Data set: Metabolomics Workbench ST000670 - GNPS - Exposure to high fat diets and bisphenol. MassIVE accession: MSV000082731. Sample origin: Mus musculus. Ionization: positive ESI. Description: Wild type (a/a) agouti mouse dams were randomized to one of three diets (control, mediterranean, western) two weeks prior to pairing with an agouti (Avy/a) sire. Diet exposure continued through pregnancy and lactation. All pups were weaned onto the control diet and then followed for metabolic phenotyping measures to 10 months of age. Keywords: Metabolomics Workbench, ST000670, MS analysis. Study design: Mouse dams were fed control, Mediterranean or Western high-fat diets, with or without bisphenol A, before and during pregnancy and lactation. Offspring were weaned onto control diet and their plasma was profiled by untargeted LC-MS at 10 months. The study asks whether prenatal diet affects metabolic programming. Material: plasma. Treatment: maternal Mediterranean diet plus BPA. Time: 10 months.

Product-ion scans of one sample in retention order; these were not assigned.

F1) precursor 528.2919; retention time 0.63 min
# Strong [over 25%]
437.1938
# Medium [5 to 25%]
415.2107,119.0855,516.3350,519.3298,519.1957,454.1705,528.2938,453.1669,135.0792,281.1455,327.2021
# Weak [up to 5%]
514.3190,493.3755

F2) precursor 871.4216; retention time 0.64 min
# Strong [over 25%]
456.1716,455.1693,437.1945,457.1742
# Medium [5 to 25%]
454.1712,453.1670
# Weak [up to 5%]
851.3992

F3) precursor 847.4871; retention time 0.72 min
# Strong [over 25%]
415.2122,416.2167,432.2392,433.2434
# Medium [5 to 25%]
119.0859,281.1388
# Weak [up to 5%]
135.0804,120.0889,282.1419

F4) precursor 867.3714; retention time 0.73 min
# Strong [over 25%]
453.1666
# Medium [5 to 25%]
454.5569,867.3696,454.7231,454.0586,454.8817,454.3818,454.2451,454.4113,455.0582
# Weak [up to 5%]
451.7233

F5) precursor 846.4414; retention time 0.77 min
# Strong [over 25%]
415.2112,432.2383
# Medium [5 to 25%]
846.4434,119.0854,281.1384
# Weak [up to 5%]
135.0798

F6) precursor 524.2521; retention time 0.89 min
# Strong [over 25%]
451.1647
# Medium [5 to 25%]
395.1017,331.1312,387.1934,433.1536,507.2271,377.0921

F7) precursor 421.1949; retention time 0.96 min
# Strong [over 25%]
415.2110
# Medium [5 to 25%]
281.1372,119.0842,398.2039,133.0647,135.0789
# Weak [up to 5%]
361.2022,295.1195,263.1254,117.0713,415.3230

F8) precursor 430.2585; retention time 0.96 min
# Strong [over 25%]
133.0642,421.1886,251.1276,430.2585
# Medium [5 to 25%]
415.2116,385.1989,413.1965
# Weak [up to 5%]
281.1429,279.1198,88.1124,119.0852,398.2093,120.0890,338.9515

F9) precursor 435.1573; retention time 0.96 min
# Strong [over 25%]
435.1556
# Medium [5 to 25%]
251.1266,430.2612,133.0650
# Weak [up to 5%]
421.2039,418.2222,421.1738,415.2148,385.1965,413.1900,119.0850,421.1571,120.0873,279.1224

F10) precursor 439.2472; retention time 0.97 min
# Strong [over 25%]
435.1577
# Medium [5 to 25%]
119.0854,439.2504,261.1131,421.1903
# Weak [up to 5%]
430.2533,251.1273,435.2489,386.3109

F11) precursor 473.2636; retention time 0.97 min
# Strong [over 25%]
473.2635,59.0621
# Medium [5 to 25%]
444.2543,343.1298,435.1577,399.1941
# Weak [up to 5%]
427.2137,439.1919,287.0718,399.2183,363.1856,391.1505,293.1378,391.1835

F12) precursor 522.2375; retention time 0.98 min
# Strong [over 25%]
449.1495,495.2141,393.0862
# Medium [5 to 25%]
522.2414,337.0264,505.2222
# Weak [up to 5%]
484.2983,260.9900,495.3086,435.1576,466.1809,473.2645,467.1728

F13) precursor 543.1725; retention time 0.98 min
# Strong [over 25%]
449.1487,543.1737,393.0861,495.2129,526.1821
# Medium [5 to 25%]
337.0235,272.2573,487.1054,470.1210,525.8898,505.2214,522.2422,184.0738
# Weak [up to 5%]
260.9934

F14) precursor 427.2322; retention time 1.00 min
# Strong [over 25%]
423.1562
# Medium [5 to 25%]
427.2319,59.0628,410.3155,406.1625,119.0856
# Weak [up to 5%]
350.1009,356.2646,346.0171,302.0366,423.3233

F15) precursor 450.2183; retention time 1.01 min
# Strong [over 25%]
433.1764,450.2142,119.0852,436.1566,419.3151
# Medium [5 to 25%]
436.3411,405.1548,349.0948,432.8808,295.2229,401.3028,383.2912,135.0805,359.2914

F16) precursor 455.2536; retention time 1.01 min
# Strong [over 25%]
455.2534,433.1754,59.0624,450.2153,450.2878
# Medium [5 to 25%]
349.0950,405.1539,450.3175,450.3572,432.8842,438.3456,119.0858,433.1519,313.2371

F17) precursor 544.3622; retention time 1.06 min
# Strong [over 25%]
468.3061,544.3629,184.0728
# Medium [5 to 25%]
88.1132,450.2953,484.1203
# Weak [up to 5%]
273.2599,526.8823,272.2573,526.9054,468.3838,527.1880,468.1974

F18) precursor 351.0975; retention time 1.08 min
# Strong [over 25%]
335.1284,351.0999,272.2574
# Medium [5 to 25%]
277.0846,335.2783,259.0739,193.0644,319.2271,294.2393
# Weak [up to 5%]
221.0968,335.2030,317.0565,254.2555,133.0644

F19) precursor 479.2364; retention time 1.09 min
# Strong [over 25%]
415.2120,460.2690,479.2404
# Medium [5 to 25%]
419.1831,281.1376,135.0814,425.2338,119.0829
# Weak [up to 5%]
397.2030,133.0635,435.2631,443.2295,460.3382,187.1126

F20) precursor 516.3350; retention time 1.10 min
# Strong [over 25%]
494.3236,184.0726,457.2319
# Medium [5 to 25%]
476.3138,311.2581
# Weak [up to 5%]
119.0852,146.9815,415.2081,104.1067

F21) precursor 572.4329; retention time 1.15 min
# Strong [over 25%]
568.3396,184.0730
# Medium [5 to 25%]
572.4365,550.3300
# Weak [up to 5%]
555.4053

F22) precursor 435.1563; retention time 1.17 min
# Strong [over 25%]
435.1561
# Medium [5 to 25%]
399.3307,398.3236,399.2059,398.2047,399.2513
# Weak [up to 5%]
135.0772,208.1065,199.0708,375.1689,299.1668,136.0819,264.1306,399.2997

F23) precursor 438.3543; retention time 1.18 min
# Strong [over 25%]
435.1573
# Medium [5 to 25%]
399.3271,421.3289,399.2034,398.2127,399.2496,385.3057,239.1453,367.2939
# Weak [up to 5%]
398.3290,403.3216,89.0588,375.3247,133.0876

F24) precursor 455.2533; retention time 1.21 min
# Strong [over 25%]
59.0614,419.1825,397.1994,455.2517
# Medium [5 to 25%]
263.1274,419.2102,419.3260,417.8431,397.3038,207.1010
# Weak [up to 5%]
119.0872,277.1207,419.3144,203.1049

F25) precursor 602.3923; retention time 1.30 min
# Strong [over 25%]
544.3390,568.3386,184.0726
# Medium [5 to 25%]
550.3281,602.3882
# Weak [up to 5%]
526.3257,509.2541,104.1069

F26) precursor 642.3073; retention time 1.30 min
# Strong [over 25%]
544.3386,642.3061
# Medium [5 to 25%]
582.2851,568.3370,184.0725,602.3280,602.3914,526.3271
# Weak [up to 5%]
526.2589,343.1940,550.3281,523.2086,486.2832,497.1993

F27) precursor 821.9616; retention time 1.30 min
# Strong [over 25%]
642.3056,544.3380,582.2896
# Medium [5 to 25%]
804.8282,568.3367,343.1954,526.2609,558.2936,523.2087,542.3212,526.3237,636.3850,642.3585,642.4630

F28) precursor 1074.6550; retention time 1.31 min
# Strong [over 25%]
1064.6725,1063.6594,1074.6536,1061.6525,542.3209
# Medium [5 to 25%]
1062.6591,520.3377,544.3340,566.3186,543.3215,1039.6682,545.3403,1064.1648,1065.1735

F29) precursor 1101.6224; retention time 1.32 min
# Strong [over 25%]
1101.6262,1085.6509
# Medium [5 to 25%]
558.2932,582.2924,566.3194,542.3204,1074.6570
# Weak [up to 5%]
507.2491,1075.1632,483.2470,1063.6573,1086.6593

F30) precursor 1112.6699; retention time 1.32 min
# Strong [over 25%]
1112.6711,1101.6237
# Medium [5 to 25%]
558.2946,582.2923,1074.6604
# Weak [up to 5%]
1085.6637,523.2203,1075.1613,545.3373,568.3389,1063.6622,544.3374,499.2200,569.3348

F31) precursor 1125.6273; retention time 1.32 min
# Strong [over 25%]
1125.6265,1112.6687
# Medium [5 to 25%]
582.2932,1074.6533
# Weak [up to 5%]
1101.6300,1075.1580,606.2891,558.2914,1063.6644,544.3406,568.3356,566.3143,523.2175,1085.6537

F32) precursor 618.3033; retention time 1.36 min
# Strong [over 25%]
618.3071,520.3378
# Medium [5 to 25%]
558.2849,502.2575
# Weak [up to 5%]
337.2054,473.1965,184.0735,499.2117,104.1064,502.3282,559.1672,578.3937,443.1853,319.1942

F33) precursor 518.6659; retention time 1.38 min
# Strong [over 25%]
459.2477,313.2748,184.0723,146.9814,473.1952
# Medium [5 to 25%]
500.3150,104.1066,474.2007
# Weak [up to 5%]
86.0957,516.6757,503.3318,502.3159,88.1127,239.2366

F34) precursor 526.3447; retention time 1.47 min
# Strong [over 25%]
526.3477,467.2750
# Medium [5 to 25%]
385.2761
# Weak [up to 5%]
443.1635,508.2838,518.3224,423.2467,337.2730,483.2385,104.1068,343.2802,184.0736,179.0280,459.2437

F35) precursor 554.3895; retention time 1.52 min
# Strong [over 25%]
496.3399,184.0728
# Medium [5 to 25%]
520.3375,554.3940
# Weak [up to 5%]
478.3285

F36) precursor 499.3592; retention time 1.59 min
# Strong [over 25%]
184.0728,497.3402,185.0755
# Medium [5 to 25%]
479.3311,186.0769,124.9989,481.3387,314.2752
# Weak [up to 5%]
104.1070,496.3487,187.0794,420.2599,313.2733,105.1104

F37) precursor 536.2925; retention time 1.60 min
# Strong [over 25%]
459.2475,518.3203,536.2952
# Medium [5 to 25%]
313.2725,477.2226
# Weak [up to 5%]
146.9806,415.2185

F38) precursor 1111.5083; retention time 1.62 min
# Strong [over 25%]
1111.5073,1013.6523
# Medium [5 to 25%]
518.3195
# Weak [up to 5%]
616.1750,459.2466

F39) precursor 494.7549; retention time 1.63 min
# Strong [over 25%]
184.0727,435.1741,477.2141,229.0004,478.3325,183.0410
# Medium [5 to 25%]
436.1713,379.1073,380.1041,104.1103,375.1905,215.1061,478.2158,467.1997

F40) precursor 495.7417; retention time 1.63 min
# Strong [over 25%]
184.0735,478.3302
# Medium [5 to 25%]
104.1079,313.2744,124.9997
# Weak [up to 5%]
86.0973,258.1107,419.2562

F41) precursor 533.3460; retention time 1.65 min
# Strong [over 25%]
533.3442
# Medium [5 to 25%]
522.3534,184.0727
# Weak [up to 5%]
504.3434,124.9993,531.6368,339.2923

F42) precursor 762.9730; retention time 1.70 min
# Strong [over 25%]
762.9806
# Medium [5 to 25%]
468.3894,515.3134,283.1747
# Weak [up to 5%]
104.1072,478.3272,616.1740,534.2938,496.3394,451.3619,515.8141,510.3575,485.7765,658.2805

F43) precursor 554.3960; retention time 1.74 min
# Strong [over 25%]
496.3378
# Medium [5 to 25%]
184.0716,517.3672,554.3906,478.3257

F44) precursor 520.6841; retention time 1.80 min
# Strong [over 25%]
184.0726,510.3529
# Medium [5 to 25%]
492.3476
# Weak [up to 5%]
461.2537,124.9997,502.3237,104.1070,460.2537

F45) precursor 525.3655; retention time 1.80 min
# Strong [over 25%]
184.0731,525.3635,522.3544
# Medium [5 to 25%]
504.3423,339.2890,124.9991
# Weak [up to 5%]
507.3520,186.0760,185.0769,258.1092

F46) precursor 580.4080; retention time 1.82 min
# Strong [over 25%]
522.3555,560.3099
# Medium [5 to 25%]
184.0725,580.4095,501.2372,504.3436

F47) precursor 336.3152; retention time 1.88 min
# Strong [over 25%]
151.0955,319.2820
# Medium [5 to 25%]
336.3132,89.0600,133.0855
# Weak [up to 5%]
319.1954

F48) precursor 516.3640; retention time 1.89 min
# Strong [over 25%]
457.1490,516.3617
# Medium [5 to 25%]
513.2120,457.2889,327.2903,513.3632
# Weak [up to 5%]
250.9825,333.2983

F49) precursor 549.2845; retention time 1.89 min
# Strong [over 25%]
184.0724,489.2363,532.3314,59.0621,490.2383,473.2631
# Medium [5 to 25%]
531.2693,162.9545,530.3579,531.3636,327.2873,437.1901,547.5109,104.1061

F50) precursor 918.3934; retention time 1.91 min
# Strong [over 25%]
918.3997,656.1692,723.4639
# Weak [up to 5%]
594.1667,638.1564,619.4391,521.1409

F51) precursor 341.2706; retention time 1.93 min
# Strong [over 25%]
341.2657
# Medium [5 to 25%]
298.2736
# Weak [up to 5%]
166.0830,299.1169,277.2946,298.2423

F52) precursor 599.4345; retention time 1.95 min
# Strong [over 25%]
570.4562,337.2052,599.4350,371.2275
# Medium [5 to 25%]
319.1939,553.4308,133.0858,570.3522,177.1125,511.2820,512.3625,526.2917,470.2333,327.1995

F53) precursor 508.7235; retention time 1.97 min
# Strong [over 25%]
504.3403,482.3575,445.2684
# Medium [5 to 25%]
482.4060,435.1779,184.0744,283.1752
# Weak [up to 5%]
504.2307,461.2615

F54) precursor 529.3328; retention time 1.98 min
# Strong [over 25%]
526.4294,327.2000
# Medium [5 to 25%]
492.3425,509.4046,473.1259,133.0858,177.1114,104.1076,329.2064,283.1764
# Weak [up to 5%]
330.2111,529.3289,327.2891,463.2112

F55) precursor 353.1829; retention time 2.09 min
# Strong [over 25%]
353.1872
# Medium [5 to 25%]
336.2996,83.0501,147.1157
# Weak [up to 5%]
159.0190,297.1245,57.0729,55.0570,318.2885,147.0799,95.0869,211.0496,67.0565,336.3353

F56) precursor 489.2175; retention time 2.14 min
# Strong [over 25%]
377.0917,489.2167,433.1541,482.4035,321.0294,283.1751
# Medium [5 to 25%]
147.0201,465.3791
# Weak [up to 5%]
165.0308,133.0851,241.0614,175.0151,177.1120,239.1497

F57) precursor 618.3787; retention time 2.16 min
# Strong [over 25%]
618.3785,569.2288,88.1128
# Medium [5 to 25%]
553.2531
# Weak [up to 5%]
531.2725,119.0850

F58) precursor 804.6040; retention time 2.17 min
# Strong [over 25%]
804.6043
# Medium [5 to 25%]
618.3793,591.3580
# Weak [up to 5%]
569.2292,133.0858,618.1813,177.1116,787.5750,221.1370,531.2733,547.3348,89.0603,802.0215

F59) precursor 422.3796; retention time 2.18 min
# Strong [over 25%]
422.3836,377.3248,195.1227
# Medium [5 to 25%]
394.3493,379.2383,333.2486,375.2953,177.1132,239.1463
# Weak [up to 5%]
133.0870,151.0922,380.2274,368.3610,255.2235

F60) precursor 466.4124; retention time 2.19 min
# Strong [over 25%]
459.3085,466.4097
# Medium [5 to 25%]
333.2472,239.1484,431.3497,417.3072
# Weak [up to 5%]
377.2686,375.2596,413.3318,457.8474,440.3813,151.0756,449.3562,459.1950
